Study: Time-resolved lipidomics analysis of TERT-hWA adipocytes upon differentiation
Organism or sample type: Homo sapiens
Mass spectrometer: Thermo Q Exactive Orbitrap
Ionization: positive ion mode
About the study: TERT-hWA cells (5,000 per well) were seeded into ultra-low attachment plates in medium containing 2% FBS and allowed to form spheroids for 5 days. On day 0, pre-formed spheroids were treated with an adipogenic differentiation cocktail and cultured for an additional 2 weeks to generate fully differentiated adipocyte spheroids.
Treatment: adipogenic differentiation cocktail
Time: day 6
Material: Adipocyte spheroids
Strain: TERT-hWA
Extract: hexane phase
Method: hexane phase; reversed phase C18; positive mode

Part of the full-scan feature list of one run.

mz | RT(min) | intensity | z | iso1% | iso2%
378.213 | 0.41 | 1.2e4 | - | - | -
356.280 | 0.41 | 1.2e4 | - | - | -
303.232 | 0.41 | 1.1e4 | - | - | -
506.782 | 0.41 | 1.1e4 | - | - | -
322.826 | 0.41 | 1.1e4 | - | - | -
286.165 | 0.46 | 1.1e4 | - | - | -
370.807 | 0.46 | 1.0e4 | - | - | -
332.916 | 0.50 | 1.2e4 | - | - | -
256.087 | 0.50 | 1.0e4 | - | - | -
632.802 | 0.55 | 1.1e4 | - | - | -
365.346 | 0.55 | 1.0e4 | - | - | -
290.160 | 0.59 | 1.4e4 | - | - | -
379.361 | 0.59 | 1.2e4 | - | - | -
776.735 | 0.59 | 1.0e4 | - | - | -
344.866 | 0.73 | 6.0e4 | - | - | -
624.847 | 0.77 | 2.2e5 | - | - | -
692.835 | 0.77 | 2.1e5 | - | - | -
310.203 | 0.77 | 2.0e5 | - | - | -
556.861 | 0.77 | 2.0e5 | - | - | -
702.864 | 0.77 | 1.6e5 | - | - | -
457.278 | 0.77 | 1.4e5 | - | - | -
770.851 | 0.77 | 1.3e5 | - | - | -
281.175 | 0.77 | 1.3e5 | - | - | -
410.857 | 0.77 | 1.3e5 | - | - | -
760.822 | 0.77 | 1.2e5 | - | - | -
422.882 | 0.77 | 1.1e5 | - | - | -
478.844 | 0.77 | 1.1e5 | - | - | -
546.832 | 0.77 | 1.1e5 | - | - | -
490.870 | 0.77 | 9.3e4 | - | - | -
558.858 | 0.77 | 9.3e4 | - | - | -
342.869 | 0.77 | 8.0e4 | - | - | -
412.854 | 0.77 | 7.0e4 | - | - | -
257.100 | 0.77 | 5.0e4 | - | - | -
490.323 | 0.82 | 2.6e5 | - | - | -
400.255 | 0.82 | 2.6e5 | - | - | -
309.202 | 0.82 | 2.4e5 | - | - | -
255.243 | 0.82 | 2.2e5 | - | - | -
298.204 | 0.82 | 2.2e5 | - | - | -
634.877 | 0.82 | 1.9e5 | - | - | -
296.170 | 0.82 | 1.5e5 | - | - | -
257.223 | 0.82 | 8.8e4 | - | - | -
400.234 | 0.82 | 7.6e4 | - | - | -
272.945 | 0.82 | 6.2e4 | - | - | -
408.919 | 0.82 | 5.9e4 | - | - | -
300.278 | 0.86 | 2.2e5 | 2 | 42 | -
290.233 | 0.86 | 2.2e5 | - | - | -
368.262 | 0.86 | 2.1e5 | - | - | -
416.286 | 0.86 | 2.0e5 | - | - | -
326.181 | 0.86 | 2.0e5 | - | - | -
296.207 | 0.86 | 2.0e5 | - | - | -
252.181 | 0.86 | 1.9e5 | - | - | -
264.181 | 0.86 | 1.8e5 | - | - | -
260.186 | 0.86 | 1.8e5 | - | - | -
306.243 | 0.86 | 1.7e5 | - | - | -
370.244 | 0.86 | 1.7e5 | - | - | -
269.137 | 0.86 | 1.6e5 | - | - | -
356.192 | 0.86 | 1.6e5 | - | - | -
460.312 | 0.86 | 1.5e5 | - | - | -
257.136 | 0.86 | 9.3e4 | - | - | -
288.217 | 0.86 | 9.1e4 | - | - | -
340.249 | 0.86 | 8.5e4 | - | - | -
260.150 | 0.86 | 8.5e4 | - | - | -
276.217 | 0.86 | 8.4e4 | - | - | -
306.229 | 0.86 | 8.0e4 | - | - | -
258.207 | 0.86 | 7.2e4 | - | - | -
253.143 | 0.86 | 6.4e4 | - | - | -
274.165 | 0.86 | 5.7e4 | - | - | -
316.176 | 0.86 | 5.7e4 | - | - | -
308.207 | 0.86 | 5.4e4 | - | - | -
276.181 | 0.86 | 4.9e4 | - | - | -
267.121 | 0.86 | 4.7e4 | - | - | -
324.202 | 0.86 | 4.1e4 | - | - | -
476.907 | 0.86 | 4.1e4 | - | - | -
288.922 | 0.90 | 2.4e5 | - | - | -
278.160 | 0.90 | 2.3e5 | - | - | -
300.896 | 0.90 | 2.1e5 | - | - | -
302.159 | 0.90 | 1.8e5 | - | - | -
293.196 | 0.90 | 1.6e5 | - | - | -
294.155 | 0.90 | 1.5e5 | - | - | -
310.223 | 0.90 | 1.3e5 | - | - | -
306.191 | 0.90 | 6.5e4 | - | - | -
251.197 | 0.95 | 1.7e5 | - | - | -
266.197 | 0.95 | 7.6e4 | - | - | -
280.248 | 0.95 | 7.0e4 | - | - | -
290.160 | 0.95 | 4.1e4 | - | - | -
536.166 | 0.95 | 3.4e4 | - | - | -
300.254 | 0.99 | 2.0e5 | - | - | -
376.060 | 0.99 | 1.8e5 | - | - | -
322.259 | 0.99 | 1.4e5 | - | - | -
298.238 | 0.99 | 1.3e5 | - | - | -
340.213 | 0.99 | 1.2e5 | - | - | -
299.183 | 0.99 | 1.2e5 | - | - | -
332.243 | 0.99 | 1.1e5 | - | - | -
304.176 | 0.99 | 9.8e4 | - | - | -
330.228 | 0.99 | 9.1e4 | - | - | -
302.197 | 0.99 | 8.7e4 | - | - | -
304.212 | 0.99 | 7.9e4 | - | - | -
272.222 | 0.99 | 7.8e4 | - | - | -
294.228 | 0.99 | 7.2e4 | - | - | -
270.207 | 0.99 | 6.9e4 | - | - | -
